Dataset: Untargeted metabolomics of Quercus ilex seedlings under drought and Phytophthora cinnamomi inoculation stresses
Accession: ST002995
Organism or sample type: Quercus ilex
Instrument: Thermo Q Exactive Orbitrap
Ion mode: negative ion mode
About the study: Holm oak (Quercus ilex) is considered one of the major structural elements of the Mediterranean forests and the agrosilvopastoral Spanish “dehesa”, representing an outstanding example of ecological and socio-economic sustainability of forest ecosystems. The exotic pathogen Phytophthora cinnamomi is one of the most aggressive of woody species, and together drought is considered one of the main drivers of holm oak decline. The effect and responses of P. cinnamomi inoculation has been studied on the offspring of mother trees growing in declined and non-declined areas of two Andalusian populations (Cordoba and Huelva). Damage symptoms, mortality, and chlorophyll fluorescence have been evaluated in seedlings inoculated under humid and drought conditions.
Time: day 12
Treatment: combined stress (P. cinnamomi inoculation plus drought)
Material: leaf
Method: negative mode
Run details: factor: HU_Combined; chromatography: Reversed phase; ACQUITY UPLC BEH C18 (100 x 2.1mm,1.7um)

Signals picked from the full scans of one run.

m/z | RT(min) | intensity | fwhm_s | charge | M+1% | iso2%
411.2857 | 9.02 | 1.3e6 | 4 | 1 | 25 | -
98.5759 | 9.02 | 1.1e6 | 4 | - | - | -
86.9862 | 9.02 | 9.9e5 | 5 | - | - | -
99.0062 | 9.04 | 1.8e6 | 3 | - | - | -
113.9887 | 9.04 | 8.6e6 | 3 | - | - | -
89.0243 | 9.04 | 1.5e6 | 1 | - | - | -
208.0978 | 9.05 | 1.0e6 | 3 | - | - | -
181.9764 | 9.05 | 9.1e5 | 7 | - | - | -
909.4464 | 9.06 | 2.8e6 | 3 | 1 | 52 | 16
559.2756 | 9.07 | 5.4e6 | 4 | 1 | 33 | -
91.0036 | 9.07 | 3.8e6 | 2 | - | - | -
293.0490 | 9.07 | 1.8e6 | 4 | 1 | 11 | -
627.2631 | 9.07 | 1.2e6 | 3 | 1 | 31 | -
548.2296 | 9.07 | 9.3e5 | 6 | 1 | 30 | -
152.9780 | 9.08 | 9.2e5 | 13 | - | - | -
166.9936 | 9.09 | 5.5e6 | 12 | 1 | 4 | -
154.9735 | 9.09 | 3.6e6 | 11 | - | - | -
91.0036 | 9.10 | 3.6e6 | 3 | - | - | -
313.2382 | 9.10 | 1.1e6 | 3 | 1 | 23 | -
695.4008 | 9.11 | 7.2e6 | 3 | 1 | 41 | 9
112.9820 | 9.11 | 3.0e6 | 5 | - | - | -
679.4058 | 9.11 | 2.3e6 | 3 | 1 | 41 | 12
747.3949 | 9.11 | 1.8e6 | 2 | 1 | 40 | 12
763.3884 | 9.11 | 1.9e6 | 3 | 1 | 41 | 13
112.9895 | 9.12 | 2.8e6 | 24 | - | - | -
339.2537 | 9.13 | 4.4e6 | 3 | 1 | 23 | 3
269.1216 | 9.13 | 3.2e6 | 3 | 1 | 16 | 5
91.0036 | 9.14 | 3.4e6 | 2 | - | - | -
349.2148 | 9.15 | 3.3e6 | 3 | 1 | 18 | 29
693.3850 | 9.15 | 1.1e6 | 3 | 1 | 36 | -
99.9256 | 9.15 | 1.1e6 | 6 | - | - | -
445.1818 | 9.15 | 7.8e5 | 4 | 1 | 23 | -
377.1941 | 9.16 | 2.4e6 | 4 | 1 | 20 | -
91.0036 | 9.17 | 3.4e6 | 2 | - | - | -
112.9815 | 9.17 | 3.0e6 | 5 | - | - | -
216.9283 | 9.17 | 8.8e5 | 29 | - | - | -
144.9233 | 9.19 | 3.0e6 | 3 | - | - | -
695.4007 | 9.20 | 7.3e6 | 3 | 1 | 42 | 11
763.3884 | 9.20 | 2.4e6 | 3 | 1 | 41 | 10
311.2226 | 9.21 | 1.9e6 | 5 | 1 | 21 | -
91.0036 | 9.21 | 4.0e6 | 6 | - | - | -
425.2908 | 9.21 | 8.4e5 | 3 | 1 | 33 | -
825.4640 | 9.22 | 2.7e6 | 3 | 1 | 48 | 13
239.0672 | 9.22 | 1.2e6 | 3 | 1 | 12 | -
893.4512 | 9.22 | 8.1e5 | 3 | 1 | 56 | -
575.3067 | 9.23 | 8.6e5 | 3 | 1 | 30 | -
78.9590 | 9.23 | 2.0e6 | 4 | - | - | -
144.9233 | 9.26 | 3.4e6 | 6 | - | - | -
233.1545 | 9.26 | 3.0e6 | 3 | 1 | 19 | -
112.9816 | 9.26 | 3.3e6 | 13 | - | - | -
99.9257 | 9.28 | 1.2e6 | 11 | - | - | -
409.2569 | 9.29 | 3.2e6 | 3 | 1 | 24 | -
477.2443 | 9.29 | 1.2e6 | 3 | 1 | 24 | -
266.9188 | 9.30 | 2.4e6 | 28 | - | - | -
269.1311 | 9.31 | 4.9e6 | 3 | 1 | 17 | -
78.9590 | 9.32 | 2.1e6 | 6 | - | - | -
91.0036 | 9.34 | 3.7e6 | 6 | - | - | -
387.2862 | 9.34 | 1.5e6 | 3 | 1 | 19 | -
408.3117 | 9.35 | 8.9e5 | 3 | 1 | 21 | -
337.2383 | 9.35 | 7.8e5 | 3 | 1 | 23 | -
561.2912 | 9.36 | 2.5e6 | 9 | 1 | 32 | 8
679.4057 | 9.36 | 1.1e6 | 3 | 1 | 55 | -
112.9820 | 9.37 | 3.5e6 | 12 | - | - | -
311.2226 | 9.37 | 1.8e6 | 6 | 1 | 20 | -
533.3480 | 9.37 | 1.6e6 | 3 | 1 | 37 | -
487.3426 | 9.37 | 1.3e6 | 3 | 1 | 39 | -
345.1834 | 9.39 | 1.3e6 | 3 | 1 | 22 | 30
112.9893 | 9.39 | 2.9e6 | 20 | - | - | -
825.4641 | 9.40 | 5.0e6 | 3 | 1 | 46 | 14
91.0036 | 9.40 | 4.0e6 | 3 | - | - | -
893.4517 | 9.40 | 1.7e6 | 2 | 1 | 47 | 15
283.1372 | 9.44 | 2.1e6 | 5 | 1 | 19 | -
91.0036 | 9.45 | 3.9e6 | 1 | - | - | -
131.9442 | 9.45 | 2.1e6 | 25 | - | - | -
413.2543 | 9.46 | 2.0e6 | 3 | 1 | 21 | -
484.2503 | 9.46 | 1.6e6 | 3 | 1 | 21 | -
102.9319 | 9.46 | 1.2e6 | 28 | - | - | -
212.9107 | 9.47 | 2.1e6 | 28 | - | - | -
99.9257 | 9.47 | 1.2e6 | 5 | - | - | -
128.9496 | 9.47 | 9.5e5 | 28 | - | - | -
144.9233 | 9.47 | 3.9e6 | 18 | - | - | -
78.9590 | 9.47 | 2.1e6 | 2 | - | - | -
184.9158 | 9.48 | 1.1e6 | 30 | - | - | -
91.0036 | 9.48 | 4.3e6 | 3 | - | - | -
384.8842 | 9.48 | 8.7e5 | 29 | - | - | -
98.9391 | 9.49 | 1.3e6 | 28 | - | - | -
115.9205 | 9.50 | 5.9e6 | 28 | - | - | -
110.9757 | 9.51 | 6.0e6 | 33 | - | - | -
78.9590 | 9.51 | 2.1e6 | 5 | - | - | -
91.0036 | 9.52 | 3.4e6 | 3 | - | - | -
458.8887 | 9.53 | 8.2e5 | 28 | - | - | -
131.9442 | 9.54 | 2.0e6 | 3 | - | - | -
197.9631 | 9.55 | 1.1e6 | 30 | - | - | -
99.0063 | 9.57 | 1.5e6 | 4 | - | - | -
494.2578 | 9.57 | 8.7e5 | 3 | 1 | 33 | -
474.2988 | 9.58 | 4.8e6 | 3 | 1 | 26 | 5
490.3148 | 9.58 | 4.2e6 | 2 | 1 | 29 | 5
412.2986 | 9.58 | 2.4e6 | 3 | 1 | 24 | 28
508.2731 | 9.58 | 1.0e6 | 3 | 1 | 33 | -
799.6567 | 9.58 | 8.2e5 | 3 | 1 | 62 | 26
